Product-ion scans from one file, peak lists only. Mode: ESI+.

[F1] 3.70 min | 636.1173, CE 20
287.985	47
327.065	58
360.006	127
375.087	54
405.097	260
418.108	69
420.027	999
423.108	251
466.129	116
498.065	86
545.090	93
556.161	202
563.101	53
636.117	68

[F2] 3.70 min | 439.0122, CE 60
97.992	40
116.002	84
134.013	73
182.013	76
190.018	41
200.023	56
208.028	999
226.039	454
287.985	92

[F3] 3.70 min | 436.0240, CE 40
134.060	71
206.013	56
208.028	308
223.014	36
224.023	35
226.039	120
241.025	135
259.035	34
269.975	163
287.985	999
305.996	173
356.067	108
374.078	32

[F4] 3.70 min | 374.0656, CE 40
114.066	999

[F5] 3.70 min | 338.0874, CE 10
162.055	190
338.087	999

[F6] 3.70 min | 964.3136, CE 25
229.097	69
230.081	47
247.108	244
271.108	38
349.140	51
350.124	32
367.150	999

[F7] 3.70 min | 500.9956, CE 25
269.975	172
270.019	34
287.985	999
305.996	158
361.051	147
421.039	752

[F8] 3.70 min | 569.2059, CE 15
423.147	8
569.205	999

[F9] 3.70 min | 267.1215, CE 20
70.065	226
86.096	999
87.055	75
87.099	39
114.065	33
132.101	86
167.080	64
244.119	36

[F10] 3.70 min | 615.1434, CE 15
323.106	207
340.133	95
367.096	302
384.123	999

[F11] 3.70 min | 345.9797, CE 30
134.060	32
221.985	157
224.001	999
239.012	40
239.996	192
241.027	67
248.996	70
285.947	328
303.958	927
321.968	51

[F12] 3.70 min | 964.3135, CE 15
367.150	999

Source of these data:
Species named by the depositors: Homo sapiens
Dataset: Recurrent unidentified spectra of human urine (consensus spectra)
